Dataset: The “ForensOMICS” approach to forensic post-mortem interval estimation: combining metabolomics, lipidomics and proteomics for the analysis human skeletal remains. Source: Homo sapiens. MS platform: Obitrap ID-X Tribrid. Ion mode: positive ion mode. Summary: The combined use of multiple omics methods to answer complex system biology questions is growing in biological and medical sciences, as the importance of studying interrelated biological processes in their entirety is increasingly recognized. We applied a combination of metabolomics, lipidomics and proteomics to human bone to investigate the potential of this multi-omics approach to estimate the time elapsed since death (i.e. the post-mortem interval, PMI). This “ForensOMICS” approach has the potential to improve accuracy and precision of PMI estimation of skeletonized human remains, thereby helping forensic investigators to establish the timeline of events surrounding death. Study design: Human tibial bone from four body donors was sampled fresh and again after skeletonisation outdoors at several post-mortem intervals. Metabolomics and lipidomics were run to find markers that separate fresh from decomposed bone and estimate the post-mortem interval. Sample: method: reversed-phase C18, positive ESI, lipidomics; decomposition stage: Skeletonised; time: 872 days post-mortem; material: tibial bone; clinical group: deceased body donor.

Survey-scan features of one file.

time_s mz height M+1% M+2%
78 793.0638 1.1e6 - -
78 1125.8256 1.1e6 35 -
78 887.6088 1.1e6 86 -
78 993.7479 1.0e6 36 -
78 731.4580 1.0e6 - -
78 797.4966 9.9e5 - -
78 700.5555 9.8e5 26 -
78 775.9855 9.8e5 - -
78 469.3613 9.5e5 51 -
78 744.5829 9.4e5 - -
78 537.6766 9.3e5 85 -
78 651.1209 9.3e5 133 -
78 637.1144 9.0e5 - -
78 844.5854 8.8e5 - -
78 646.9700 8.7e5 - -
78 690.9958 8.5e5 - -
78 668.9835 8.2e5 - -
78 833.6369 8.0e5 - -
78 753.4708 8.0e5 74 -
78 536.4032 7.9e5 - -
78 945.6510 7.9e5 130 -
78 819.5097 7.8e5 - -
78 680.4743 7.6e5 - -
78 761.5480 7.4e5 75 -
78 909.6217 7.3e5 - -
78 651.4844 7.3e5 66 -
78 684.5615 7.3e5 55 -
78 863.5345 7.1e5 83 -
78 513.4190 6.8e5 - -
78 696.0118 6.7e5 - -
78 557.4438 6.6e5 - -
78 666.4662 6.4e5 - -
78 921.6901 6.4e5 - -
78 564.0716 6.3e5 - -
78 1053.7691 6.3e5 - -
78 640.5354 6.2e5 - -
78 645.4974 6.2e5 - -
78 567.3615 6.1e5 - -
78 628.4989 6.1e5 - -
78 576.4117 6.0e5 - -
78 672.5248 5.9e5 - -
78 1141.8202 5.8e5 - -
78 923.6373 1.3e6 81 -
79 843.5824 1.7e6 - -
79 1081.7996 1.1e6 - -
79 788.6090 1.0e6 - -
79 905.6952 1.0e6 - -
79 1140.8172 9.0e5 - -
79 717.5216 8.7e5 - -
79 1184.8433 8.3e5 78 -
79 607.7635 8.1e5 - -
79 779.0485 6.1e5 - -
85 1096.7923 8.0e5 - -
85 1081.7998 7.7e5 - -
90 567.0270 9.4e5 76 -
90 1052.7657 9.2e5 - -
90 863.5355 7.8e5 71 -
90 611.0528 7.7e5 96 -
90 615.4863 7.6e5 - -
90 596.3775 7.5e5 68 -
90 841.5226 6.8e5 106 -
90 1169.8539 6.0e5 - -
90 945.6518 6.0e5 - -
90 552.6864 5.8e5 - -
90 815.0764 5.6e5 - -
92 523.0011 8.8e5 - -
92 478.9749 6.1e5 - -
92 581.7024 6.1e5 97 -
93 537.6763 1.1e6 68 -
93 508.3255 9.7e5 61 -
93 493.9850 6.9e5 56 -
94 552.3518 8.2e5 - -
94 519.3769 6.4e5 - -
94 772.4076 6.2e5 - -
94 738.4479 5.8e5 - -
94 606.8705 5.7e5 - -
94 628.3820 1.2e6 48 -
95 840.4284 5.8e5 - -
95 621.3927 1.1e6 92 -
96 526.4312 2.9e6 - -
96 614.4834 2.7e6 - -
96 814.0742 2.6e6 27 -
96 696.4374 2.5e6 37 -
96 658.5098 2.5e6 34 -
96 643.4058 2.1e6 41 -
96 731.4583 1.8e6 47 -
96 879.6107 1.8e6 57 -
96 753.4709 1.7e6 73 -
96 835.5846 1.7e6 71 -
96 775.4840 1.7e6 68 -
96 1124.8229 1.6e6 44 -
96 1036.7702 1.6e6 53 -
96 650.3953 1.6e6 62 -
96 904.6918 1.5e6 - -
96 740.4631 1.5e6 - -
96 746.5628 1.4e6 - -
96 600.4680 1.4e6 - -
96 665.4189 1.4e6 71 -
96 992.7442 1.4e6 59 -
96 577.3662 1.4e6 - -
96 1080.7965 1.4e6 60 -
96 858.0999 1.4e6 - -
96 709.4447 1.4e6 102 -
96 687.4318 1.4e6 71 -
96 584.3563 1.3e6 - -
96 606.3694 1.3e6 - -
96 1168.8489 1.2e6 77 -
96 790.5880 1.1e6 - -
96 822.0709 1.1e6 - -
96 772.6141 1.1e6 - -
96 964.7129 1.1e6 43 -
96 672.4088 1.1e6 93 -
96 819.5103 1.0e6 69 -
96 599.3793 9.8e5 46 -
96 797.4969 9.8e5 75 -
96 816.6404 9.8e5 - -
96 716.4349 9.7e5 59 -
96 562.3427 9.6e5 37 -
96 1052.7658 9.5e5 51 -
96 1096.7902 9.4e5 72 -
96 784.4892 9.0e5 - -
96 920.6872 8.9e5 73 -
96 688.5205 8.6e5 - -
96 1008.7390 8.6e5 78 -
96 694.4213 8.5e5 114 -
96 1184.8429 8.4e5 - -
96 728.5879 8.3e5 - -
96 1140.8182 7.5e5 89 -
96 732.5466 7.5e5 - -
96 736.4332 7.4e5 - -
96 793.4203 7.1e5 - -
96 493.6505 7.0e5 - -
96 708.3728 6.8e5 - -
96 645.4964 6.8e5 - -
96 518.3167 6.7e5 - -
96 949.7220 6.6e5 - -
96 901.6245 6.1e5 - -
96 523.3353 6.1e5 - -
96 452.3950 5.9e5 - -
97 540.3298 6.0e5 - -
97 652.4113 2.5e6 - -
97 608.3850 2.4e6 - -
97 595.3213 6.9e5 - -
98 467.2617 7.4e5 - -
98 495.2565 6.3e5 - -
99 437.2361 2.9e6 26 -
99 481.2622 2.4e6 - -
99 569.3131 1.4e6 - -
99 376.1962 1.2e6 - -
99 613.3400 1.0e6 - -
99 489.2438 9.8e5 - -
99 371.2283 8.5e5 - -
99 742.3874 7.2e5 - -
99 418.2068 6.4e5 - -
99 463.2292 6.1e5 - -
99 443.3353 6.0e5 - -
99 491.2230 5.8e5 - -
99 393.2104 2.4e6 - -
99 475.2647 8.5e5 - -
99 392.1915 6.6e5 - -
99 447.2333 6.3e5 - -
99 517.2387 6.3e5 - -
99 424.2194 6.0e5 - -
100 525.2879 1.9e6 20 -
100 487.3609 8.8e5 - -
100 531.3867 7.4e5 - -
100 397.2085 7.7e5 - -
102 419.1906 8.3e5 - -
103 623.3871 1.4e6 59 -
103 645.4005 8.7e5 111 -
103 377.1803 8.1e5 - -
103 535.3350 1.8e6 - -
103 579.3609 1.7e6 59 -
103 601.3739 1.4e6 81 -
103 667.4135 1.0e6 56 -
103 355.1979 8.1e5 24 -
105 557.3478 1.9e6 74 -
105 513.3221 1.6e6 57 -
105 535.8367 1.0e6 41 -
105 491.8109 8.4e5 - -
106 964.5829 8.5e5 55 17
106 1008.6088 6.7e5 66 -
107 491.3093 1.3e6 - -
107 697.4305 6.3e5 74 -
107 469.2962 1.2e6 - -
109 587.3661 2.1e6 71 -
109 653.4055 1.2e6 - -
109 609.3790 1.7e6 - -
111 499.3144 1.3e6 68 -
111 588.3707 9.8e5 - -
111 741.4791 5.7e5 143 -
111 565.3531 2.4e6 61 -
111 788.4787 2.3e6 49 15
111 744.4528 2.3e6 53 17
111 832.5047 2.3e6 48 21
111 980.5932 2.1e6 46 -
111 700.4266 1.9e6 45 -
111 656.4004 1.6e6 38 -
111 631.3922 1.5e6 100 -
111 876.5306 1.4e6 55 -
111 1112.6716 1.4e6 53 27
111 612.3739 1.3e6 29 -
111 1168.8481 1.2e6 - -
111 920.5568 1.1e6 64 -
111 719.4666 1.1e6 50 -
111 653.9070 1.0e6 53 -
111 675.4182 9.4e5 109 -
111 1156.6976 9.1e5 65 -
111 1096.7913 9.1e5 - -
111 697.4538 8.0e5 70 -
111 887.6085 7.2e5 85 -
111 447.2831 7.1e5 - -
111 763.4910 7.0e5 90 -
111 945.6504 6.2e5 - -
111 1184.8435 6.2e5 - -
111 788.6091 6.1e5 - -
112 936.5673 2.4e6 62 -
112 543.3401 2.2e6 48 -
112 1024.6192 1.8e6 67 17
112 1068.6455 1.8e6 60 -
112 521.3273 1.7e6 58 -
112 609.8806 1.4e6 42 -
112 778.5471 1.1e6 - -
112 568.3477 8.2e5 - -
112 558.4176 7.2e5 - -
112 829.5291 6.0e5 68 -
112 731.9605 5.6e5 - -
112 675.4408 7.3e5 67 -
112 785.5042 6.9e5 115 -
112 651.1213 6.3e5 - -
114 705.4374 6.2e5 75 -
115 661.4115 8.8e5 81 -
115 683.4238 7.3e5 108 -
115 509.6991 5.6e5 - -
116 617.3846 1.7e6 64 -
117 639.3980 1.2e6 83 -
117 1036.7714 2.2e6 - -
117 1084.6565 2.1e6 - -
117 1080.7977 2.1e6 61 25
117 1124.8238 2.0e6 59 25
117 1128.6826 1.7e6 75 -
117 595.3716 1.6e6 75 -
117 1140.8191 1.5e6 47 -
117 1169.8536 1.4e6 41 -
117 964.7141 1.4e6 64 -
117 1172.7091 1.2e6 69 -
117 1052.7660 1.2e6 77 -
117 880.6153 1.2e6 - -
117 924.1395 1.2e6 - -
117 452.3953 1.2e6 - -
117 920.6874 1.1e6 - -
117 1184.8444 1.0e6 72 -
117 949.7227 9.9e5 - -
117 800.5604 9.4e5 - -
117 356.2800 9.4e5 - -
117 902.6271 9.2e5 - -
117 844.5861 8.7e5 - -
117 408.3691 8.6e5 - -
117 651.4558 7.9e5 - -
117 776.5728 7.7e5 - -
117 946.1536 7.1e5 94 -
117 837.0904 6.8e5 - -
117 859.1035 6.7e5 - -
117 510.4365 5.8e5 - -
118 573.3585 1.3e6 82 -
119 672.4112 2.9e6 47 9
119 1040.6300 2.1e6 51 22
119 551.3457 1.2e6 62 -
119 865.5960 1.0e6 - -
119 1085.6599 9.4e5 60 -
119 728.5886 8.2e5 - -
119 687.4327 6.8e5 - -
121 628.3845 1.9e6 - -
121 529.3324 8.3e5 59 -
121 996.6039 1.5e6 77 23
122 412.3218 8.0e5 33 70
122 629.3878 7.5e5 - -
123 908.5510 2.7e6 54 16
123 952.5776 2.2e6 73 19
123 584.3579 1.2e6 33 -
123 832.6351 9.3e5 - -
123 523.0013 9.0e5 - -
123 466.4105 8.6e5 - -
123 898.6088 7.9e5 36 -
123 422.3846 7.3e5 - -
123 538.0106 7.2e5 - -
123 684.5620 5.9e5 - -
124 854.5830 9.5e5 55 -
125 864.5247 2.2e6 53 -
125 459.4890 2.0e6 32 -
125 810.5569 1.5e6 48 20
125 483.3768 8.9e5 - -
125 923.6370 7.9e5 60 -
125 528.4080 7.9e5 - -
125 395.2775 7.1e5 - -
126 820.4990 2.3e6 47 17
126 880.1132 1.4e6 - -
126 1052.7647 1.1e6 - -
126 901.6244 9.8e5 - -
127 766.5309 2.0e6 44 15
127 416.3378 8.1e5 28 -
127 598.0858 7.3e5 - -
127 658.4745 5.8e5 - -
128 393.2620 9.6e5 28 -
128 722.5052 2.8e6 41 13
128 776.4735 1.7e6 50 19
128 498.4007 1.2e6 45 -
128 353.2691 8.3e5 - -
128 440.3586 5.9e5 - -
129 732.4477 1.2e6 63 -
130 678.4788 2.4e6 40 -
130 557.4449 6.9e5 - -
130 544.3399 6.1e5 - -
130 634.4527 1.9e6 33 -
130 494.3245 1.4e6 23 -
130 703.4751 6.1e5 - -
133 520.3394 2.3e6 34 -
133 590.4263 1.7e6 31 -
133 776.5723 7.6e5 32 -
133 403.2332 6.6e5 - -
133 619.4392 5.9e5 - -
134 672.5255 2.4e6 45 8
134 448.2910 1.5e6 28 -
134 732.5462 9.0e5 - -
135 546.3999 1.3e6 - -
137 730.5673 2.4e6 43 -
137 688.5204 1.6e6 - -
137 502.3740 1.1e6 27 -
137 642.1117 7.7e5 - -
137 627.1016 6.3e5 114 -
138 705.4902 7.3e5 - -
138 793.5644 6.7e5 - -
140 600.4681 2.9e6 - -
140 644.4941 2.8e6 29 -
140 880.1132 1.7e6 - -
140 1124.8229 1.7e6 - -
140 583.0759 1.6e6 - -
140 920.6866 1.3e6 48 -
140 887.6093 1.2e6 101 -
140 964.7126 1.2e6 52 -
140 1169.8522 1.2e6 - -
140 612.4264 1.1e6 65 -
140 597.7511 1.1e6 81 -
140 834.6136 1.1e6 - -
140 1140.8174 1.0e6 - -
140 832.6349 1.0e6 - -
140 1184.8441 9.2e5 - -
140 909.6222 8.6e5 - -
140 458.3482 8.6e5 38 -
140 1097.7953 7.7e5 - -
140 687.4322 7.6e5 - -
140 735.5225 6.7e5 - -
140 878.6389 6.4e5 - -
140 931.6346 6.2e5 68 -
140 689.5234 5.9e5 - -
140 797.4969 5.8e5 - -
140 502.3168 2.6e6 30 -
141 507.2718 1.2e6 32 -
141 508.1887 1.1e6 45 23
141 847.6536 9.5e5 - -
141 583.7446 7.2e5 - -
141 463.1313 5.9e5 - -
143 846.6504 2.0e6 - -
143 865.5954 1.7e6 86 -
143 583.4101 1.1e6 - -
143 659.5133 9.5e5 - -
143 549.0625 8.9e5 - -
143 540.4472 8.1e5 - -
143 601.4709 7.9e5 - -
143 910.1237 7.7e5 - -
143 651.4553 6.6e5 - -
143 580.2918 5.8e5 - -
143 817.6435 5.7e5 - -
143 904.6921 2.9e6 48 15
143 512.4157 2.9e6 - -
143 843.5830 2.4e6 76 -
143 858.0999 1.7e6 - -
143 879.6113 1.5e6 - -
143 553.7250 1.5e6 87 -
143 746.5625 1.4e6 33 -
143 568.4001 1.3e6 105 -
143 1081.8005 9.7e5 - -
143 703.5397 7.0e5 - -
143 643.4064 6.8e5 - -
143 731.4588 6.6e5 - -
143 775.4844 6.3e5 76 -
143 902.6278 6.2e5 - -
143 728.5884 6.2e5 36 -
143 665.9211 6.2e5 - -
143 946.1519 6.1e5 - -
143 888.6127 6.0e5 - -
143 422.3848 5.9e5 - -
143 861.6689 5.7e5 39 -
143 622.4394 5.6e5 - -
146 539.0496 2.0e6 73 -
146 544.3371 1.7e6 27 -
146 524.7085 1.5e6 - -
146 513.4193 1.0e6 - -
146 962.7342 7.6e5 - -
146 509.6988 7.2e5 - -
